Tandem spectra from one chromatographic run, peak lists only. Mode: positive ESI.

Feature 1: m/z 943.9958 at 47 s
266.2508|3.2
267.0797|7.3
328.0619|3.0
398.1653|6.7
424.4798|14.1
525.1837|5.7
540.9094|4.1
565.9590|4.4
573.8734|9.2
581.6807|9.0
657.1780|4.9
751.5025|6.7
793.0550|5.9
943.9899|100.0

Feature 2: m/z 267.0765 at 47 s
97.0834|55.4
119.9161|59.0
130.8649|50.6
176.0658|74.7
203.0800|100.0
227.2321|50.6
256.9374|36.1

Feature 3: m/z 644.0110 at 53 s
140.1658|7.4
148.0958|7.0
169.9745|7.4
214.2570|7.4
228.9187|13.6
324.0872|19.5
330.8347|7.0
349.1198|7.4
405.0996|14.0
490.0286|14.4
521.2723|15.6
540.1097|21.0
599.1067|12.5
644.0034|100.0

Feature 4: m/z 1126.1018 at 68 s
164.9161|4.1
170.0649|3.5
188.0220|2.7
188.0710|25.7
189.0755|6.5
202.0896|3.3
205.0980|100.0
206.1098|3.9
227.0810|3.3
515.9925|3.5
707.0797|3.0
922.0021|24.9
923.0234|9.2
943.9998|2.7

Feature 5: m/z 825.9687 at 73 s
205.1116|17.0
245.8941|10.4
246.9267|11.4
247.8894|8.1
263.9049|10.1
357.9118|12.9
358.9085|10.1
469.9231|15.3
478.9678|8.3
563.8583|9.4
622.0262|23.6
623.0291|16.4
823.0382|7.7
825.9637|100.0

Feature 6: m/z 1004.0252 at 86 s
283.1042|7.9
306.8682|7.3
330.9296|5.8
358.8712|8.9
627.0273|4.6
677.9330|4.8
787.1249|5.5
870.9070|4.7
943.8897|12.1
943.9940|100.0
944.9506|8.2
944.9970|17.5
945.8742|5.9
946.0027|14.8

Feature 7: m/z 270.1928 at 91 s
211.1418|27.2
228.1642|21.6
247.9594|15.4
248.8754|10.9
270.1931|100.0

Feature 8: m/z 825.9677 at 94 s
245.8961|8.1
266.8902|6.7
272.9896|6.5
337.8911|10.9
430.8966|7.7
454.9529|6.8
467.9311|9.1
469.9229|11.3
471.9323|9.2
472.9096|10.3
581.9346|16.0
583.9580|6.8
693.9402|10.8
825.9697|100.0

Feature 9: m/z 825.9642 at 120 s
202.0885|5.7
228.9455|7.6
261.9129|10.2
264.0978|8.1
372.0500|5.3
409.2095|5.4
449.9251|10.3
454.1233|6.5
468.2446|5.8
469.9427|5.3
471.9185|7.4
495.9133|6.8
561.9275|10.4
825.9734|100.0

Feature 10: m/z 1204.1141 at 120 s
283.1055|100.0
283.1939|4.8
284.0996|10.1
285.1199|9.9
421.9943|4.1
460.7663|4.8
610.5411|7.6
638.0488|5.2
652.2327|5.8
944.0013|71.0
944.9956|11.4
1025.8931|5.3
1075.9902|4.6
1180.1488|5.8

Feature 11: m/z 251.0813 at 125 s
202.0955|28.1
216.9406|42.2
219.0811|100.0
223.1456|46.9

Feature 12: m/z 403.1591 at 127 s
86.0957|14.6
129.0993|20.3
131.0520|16.8
145.1474|5.1
163.8322|3.0
174.0269|13.5
175.1228|21.4
219.1457|17.3
227.1014|11.4
259.1375|15.7
279.1084|4.3
341.2341|11.1
403.1597|100.0

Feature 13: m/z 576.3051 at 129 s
191.0849|12.8
207.0998|9.4
211.9489|8.0
217.1228|90.9
218.1341|11.2
235.1191|43.2
248.1162|8.7
266.1255|46.7
314.1706|100.0
340.1507|9.0
346.1453|11.4
363.1783|39.4
518.2699|10.5
573.2941|11.2

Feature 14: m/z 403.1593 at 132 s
129.1012|11.0
136.0608|8.3
216.1084|9.1
239.0759|13.1
244.1338|7.9
266.1234|8.7
275.1050|11.0
288.1445|7.9
313.1735|11.6
326.1409|7.9
339.2254|9.1
344.0873|10.6
356.2184|8.9
403.1568|100.0

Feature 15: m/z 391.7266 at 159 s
86.1000|17.7
147.0761|33.4
156.1214|11.0
180.1005|10.2
200.1134|10.0
200.1401|100.0
201.1365|23.8
211.1383|10.0
228.1358|48.5
229.1367|9.6
230.1112|15.2
248.1275|27.5
329.0826|20.5
343.1896|10.9

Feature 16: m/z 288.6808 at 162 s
110.0721|18.0
111.0757|11.6
116.0713|100.0
117.0614|9.8
183.1471|15.0
197.1633|7.6
215.1237|9.2
223.1686|8.2
235.0721|9.8
251.1533|13.2
252.0848|9.6
270.1112|10.4
271.1518|7.4
287.1481|19.8

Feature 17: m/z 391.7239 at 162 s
167.1195|41.2
183.1019|28.6
193.1292|19.6
200.1387|100.0
211.1421|25.5
228.1344|40.0
235.1313|19.2
258.1026|20.0
278.1631|26.3
294.1725|32.5
298.9179|16.5
307.1427|16.9
326.2335|17.3
335.2193|16.9

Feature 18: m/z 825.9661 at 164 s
197.9436|17.3
229.9256|21.0
245.8949|15.3
248.8885|18.4
249.1465|16.1
338.0390|20.4
378.8941|16.4
458.2351|15.3
572.3270|15.3
579.9454|21.5
581.9349|28.9
652.2294|17.6
693.9406|40.8
825.9655|100.0

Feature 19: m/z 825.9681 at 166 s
175.9984|6.7
225.1224|5.6
233.9814|7.6
245.8977|7.5
299.0467|6.9
342.9384|5.5
356.1936|6.2
365.9718|7.2
544.2876|6.3
581.9295|10.5
641.7607|6.9
675.9967|6.4
683.3369|9.0
825.9649|100.0

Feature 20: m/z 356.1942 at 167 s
113.8544|15.0
115.0858|47.2
129.1074|59.1
132.1025|44.9
140.0684|37.0
148.0648|70.9
170.0594|28.3
201.1064|33.9
220.9580|15.0
222.9917|38.6
271.1463|100.0
272.1476|21.3
315.0262|36.2
335.1586|39.4

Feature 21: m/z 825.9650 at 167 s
184.0233|14.1
233.1353|12.1
244.1091|9.8
247.8810|11.6
429.1905|10.7
523.2376|11.4
539.9227|10.5
581.9798|9.3
583.3757|9.6
583.9584|13.0
610.2946|9.4
672.2946|11.9
673.9521|12.3
825.9722|100.0

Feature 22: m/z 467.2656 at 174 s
118.0861|13.6
147.1123|19.5
181.1008|10.8
198.1203|11.3
201.1243|8.7
228.1439|11.7
229.1528|11.5
251.1549|9.3
318.1311|7.9
347.1229|10.4
382.2030|24.2
383.2362|7.6
419.7130|11.5
467.2639|100.0

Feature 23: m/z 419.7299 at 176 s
86.1002|3.4
183.0690|3.8
183.1477|20.7
217.1360|6.2
230.0438|3.4
230.1153|100.0
231.1183|5.0
245.1281|11.6
252.1425|4.8
257.1322|6.1
337.2293|6.6
338.2346|3.6
365.2225|11.5
399.1848|3.8

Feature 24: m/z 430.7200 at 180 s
101.0709|19.0
120.0794|30.2
127.0785|15.0
173.1275|17.1
176.0977|15.0
216.1236|66.4
217.1364|82.4
221.1152|15.0
230.1140|31.9
245.1301|100.0
349.1981|16.4
359.2042|41.7
429.1752|27.9
430.7159|34.1

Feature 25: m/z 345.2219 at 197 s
86.0977|5.0
110.0528|5.6
110.0735|9.1
116.0720|11.2
183.1513|8.0
201.1302|5.5
223.1545|27.9
224.1607|6.3
229.1556|100.0
230.1537|13.0
231.1653|5.6
251.1515|43.6
252.1487|7.6
324.2263|7.4

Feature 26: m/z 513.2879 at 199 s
101.0720|4.0
171.1488|18.4
195.1209|3.2
199.1464|24.0
217.1358|8.4
233.1663|4.4
245.1141|100.0
246.1153|9.1
247.1183|4.7
342.1865|7.4
358.2108|3.5
455.2619|9.4
456.2690|3.2
472.2919|6.3

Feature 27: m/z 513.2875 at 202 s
171.1502|15.4
195.1132|4.3
199.1448|14.7
200.1485|8.3
209.0911|5.3
217.1332|8.2
245.1149|100.0
246.1178|9.5
261.1630|6.1
342.1795|9.4
358.2133|4.4
427.2667|5.1
455.2633|13.6
472.2925|5.1

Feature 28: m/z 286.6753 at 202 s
86.0956|100.0
120.0821|89.5
121.0885|24.5
132.1023|100.0
133.1097|25.3
136.1261|17.5
167.1195|24.9
169.1355|45.0
171.0199|15.7
195.1095|21.4
195.1194|22.7
197.1232|47.6
201.0498|24.9
266.2023|28.8

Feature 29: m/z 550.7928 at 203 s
116.0699|8.8
183.1488|6.7
217.1335|5.8
230.1141|100.0
231.1101|4.5
235.1454|21.2
245.1278|7.7
252.1390|5.5
263.1441|9.9
337.2259|12.8
338.2299|4.6
365.2174|10.6
376.1823|4.8
507.2580|6.7

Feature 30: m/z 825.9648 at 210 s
183.9031|18.1
201.1121|18.4
221.1625|18.7
224.1044|20.7
245.1400|18.1
247.8719|21.9
274.0920|20.4
363.1730|19.8
460.0189|21.6
546.9355|20.1
583.9291|20.4
693.9353|32.9
796.3353|19.2
825.9695|100.0

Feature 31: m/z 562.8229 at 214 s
118.0874|33.4
171.1491|24.9
199.1147|22.3
199.1448|50.8
217.1337|10.8
227.1033|30.7
229.1178|14.5
245.1274|24.4
342.1786|18.5
344.1823|100.0
345.1841|14.0
427.2766|10.2
455.2640|19.8
472.2459|10.2

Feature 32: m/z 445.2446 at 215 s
91.0492|19.8
136.0764|30.2
172.0867|30.5
173.1330|24.7
217.1292|23.2
229.1148|20.1
229.1616|85.4
235.1466|44.2
263.1433|26.2
292.1916|29.6
359.7037|20.1
360.1848|23.2
383.2290|100.0
384.2402|24.1

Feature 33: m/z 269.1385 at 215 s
127.1460|15.4
130.9745|7.7
183.1279|7.3
197.0475|20.5
209.0019|23.9
247.0235|12.0
251.1858|22.2
269.1353|100.0

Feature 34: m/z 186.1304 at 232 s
97.0311|8.1
103.0429|23.3
114.9545|13.5
127.0761|20.6
163.1154|100.0
164.1141|27.8
179.1494|8.1
180.0130|14.4
181.1229|24.2
186.1270|72.2

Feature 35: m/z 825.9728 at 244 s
184.1073|11.5
236.1084|12.2
245.8949|17.2
263.1503|24.6
272.1584|12.9
275.8951|14.6
281.1691|16.8
316.9436|11.8
337.9039|23.3
469.9214|14.8
581.9391|15.2
695.9363|16.1
737.3011|14.2
825.9630|100.0

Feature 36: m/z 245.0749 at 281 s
124.9558|100.0
133.0473|75.7
189.9404|27.3
204.9233|51.5
215.1883|75.7
216.0138|90.9
225.9007|87.9

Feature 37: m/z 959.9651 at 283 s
259.0892|46.5
299.0635|37.4
316.1146|64.6
416.0535|43.4
424.4763|100.0
458.1916|45.5
467.9168|36.4
631.3204|54.5
724.3224|68.7
765.0004|45.5
770.3482|58.6
790.0028|56.6
805.9351|41.4
950.4721|38.4

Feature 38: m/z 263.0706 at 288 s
233.9465|12.1
263.0701|100.0

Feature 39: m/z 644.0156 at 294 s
118.0337|7.9
167.1270|13.4
205.1032|30.1
359.0712|14.2
416.7935|28.9
481.0486|15.5
497.6855|10.9
542.2945|7.9
596.6677|14.2
603.0453|22.6
615.0834|15.9
616.2635|17.2
623.0602|10.5
644.0170|100.0

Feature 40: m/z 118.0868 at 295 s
117.9971|18.9
118.0864|100.0

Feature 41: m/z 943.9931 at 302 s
175.0521|8.6
225.0098|7.2
346.1458|7.0
415.0488|4.8
427.2164|5.9
497.7922|5.7
504.7474|4.8
614.2828|8.4
746.7975|6.4
819.1637|7.2
837.3347|9.9
903.0616|6.6
922.0081|7.0
943.9986|100.0

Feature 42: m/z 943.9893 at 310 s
131.9397|3.0
213.1179|10.6
298.9338|2.9
306.2064|3.8
323.1596|3.0
347.2273|8.1
479.6576|3.0
655.9425|6.2
669.2371|4.8
787.8221|3.0
907.6014|9.0
936.6271|4.8
940.5539|3.0
943.9913|100.0

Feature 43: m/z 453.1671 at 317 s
131.0723|10.9
145.8116|4.7
179.9384|4.7
196.8712|10.7
236.9117|7.3
242.2835|12.0
265.9650|4.7
285.1284|10.9
322.2096|14.8
334.3172|4.7
414.1469|11.5
453.1693|100.0

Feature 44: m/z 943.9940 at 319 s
88.9125|3.4
224.1103|7.8
331.1302|7.6
358.9248|8.7
489.2029|7.8
519.0109|8.1
542.9041|7.1
657.9769|4.8
758.6229|4.1
864.0673|3.5
879.9450|4.9
909.9727|4.9
942.3938|5.8
943.9894|100.0

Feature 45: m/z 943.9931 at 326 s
115.9616|10.0
279.8927|4.5
331.2085|6.7
386.8740|11.8
413.2148|10.8
431.0073|8.7
449.2508|7.1
474.9748|4.5
696.9946|12.0
706.6874|4.1
770.0827|8.9
800.0071|7.9
941.1191|11.6
943.9877|100.0

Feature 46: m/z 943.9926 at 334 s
166.9586|3.4
176.0527|7.4
244.0915|6.9
340.2200|6.6
392.8762|7.6
408.2689|3.5
650.0583|5.3
702.9564|9.8
718.9996|10.5
828.8739|5.9
883.9844|5.9
891.3590|4.8
924.2877|4.3
943.9943|100.0

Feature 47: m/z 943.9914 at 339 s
101.9965|3.7
133.0222|3.7
214.9399|3.9
320.8321|3.9
360.1122|5.3
511.9502|7.0
560.1083|3.9
661.3689|9.0
677.2055|8.8
678.9771|6.3
751.8588|4.1
921.6151|4.5
940.4239|5.7
943.9984|100.0

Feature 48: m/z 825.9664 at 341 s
176.0589|11.1
177.9838|14.5
236.9554|20.3
238.9607|12.0
263.9080|11.1
265.9030|9.4
284.1713|17.6
313.1990|9.2
424.8739|9.2
582.9366|14.1
621.2090|10.9
693.9492|15.3
808.1916|14.5
825.9687|100.0

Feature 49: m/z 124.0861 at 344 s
105.0797|4.6
124.0858|100.0

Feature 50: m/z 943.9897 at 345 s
156.0407|17.7
159.9687|10.1
171.0029|16.0
237.1112|11.2
246.1307|12.9
372.2076|9.5
482.9797|8.1
617.7043|12.3
642.7133|9.0
655.0376|14.8
688.2930|9.8
709.1619|10.6
906.0986|16.2
943.9958|100.0

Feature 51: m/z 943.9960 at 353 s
216.9612|19.6
289.0105|20.9
363.1825|15.6
372.0210|10.4
452.2237|12.3
494.2169|12.3
529.0717|12.3
648.8049|8.6
761.0110|12.6
862.0045|13.5
866.9538|9.5
884.9760|16.6
904.9686|9.2
943.9858|100.0

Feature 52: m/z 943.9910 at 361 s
247.1322|12.9
266.2177|4.9
270.3322|4.9
338.8400|11.2
372.9928|15.9
487.2110|12.3
541.0968|9.6
688.1024|4.9
689.7545|5.5
766.4719|8.5
815.2805|6.3
871.0352|6.6
902.9284|5.8
943.9880|100.0

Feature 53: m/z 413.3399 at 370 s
218.1226|15.2
242.8520|13.3
263.0783|10.4
297.2834|10.7
308.2959|38.9
314.2114|14.1
368.9613|12.0
371.1665|14.4
371.3307|14.9
375.2138|8.8
391.9678|15.7
395.3245|12.0
398.1976|10.4
413.3389|100.0

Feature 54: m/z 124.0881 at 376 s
83.4295|7.0
90.4573|7.4
124.0901|100.0

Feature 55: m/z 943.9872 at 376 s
323.1432|8.0
331.1476|6.7
386.9967|7.4
518.0279|11.5
521.2919|8.2
584.7611|4.3
717.8696|4.3
727.3735|5.2
728.6184|6.1
765.0622|5.2
783.9794|9.1
862.0204|5.8
882.6592|15.4
943.9915|100.0

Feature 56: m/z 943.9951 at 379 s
136.9365|7.9
368.4443|9.2
372.4405|3.9
411.0471|7.9
428.1263|3.9
476.0920|3.9
586.8926|9.6
617.1971|6.4
686.4213|3.9
749.1570|3.9
842.9514|6.6
905.3113|7.7
940.9702|7.9
943.9927|100.0

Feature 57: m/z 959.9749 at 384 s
284.9128|10.0
365.2387|6.5
436.8448|12.0
648.6988|8.5
746.9985|8.3
842.5554|10.5
847.4446|12.5
910.7349|9.8
921.5088|11.3
943.5098|7.8
957.8232|6.5
957.9012|14.3
957.9735|7.3
959.9639|100.0

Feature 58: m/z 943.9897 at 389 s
123.0872|10.2
200.0999|5.5
238.9716|9.9
280.8995|5.8
343.2005|4.8
348.9974|4.8
363.1714|9.6
434.8468|9.1
443.0140|8.5
463.1494|6.3
477.6959|4.5
482.9259|5.1
907.9890|8.2
943.9964|100.0

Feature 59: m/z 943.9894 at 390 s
216.8198|2.5
247.1859|2.5
251.0932|2.5
299.1658|6.6
325.2424|6.9
449.3256|5.7
489.2252|2.5
510.6777|4.1
558.8170|2.5
868.1459|2.4
898.5151|2.7
915.2359|2.7
927.3422|5.5
943.9982|100.0

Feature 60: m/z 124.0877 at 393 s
83.0598|9.6
124.0886|100.0

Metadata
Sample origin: Staphylococcus aureus
MS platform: maXis
Clinical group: atopic dermatitis
Material: bacterial isolate extract
Extract: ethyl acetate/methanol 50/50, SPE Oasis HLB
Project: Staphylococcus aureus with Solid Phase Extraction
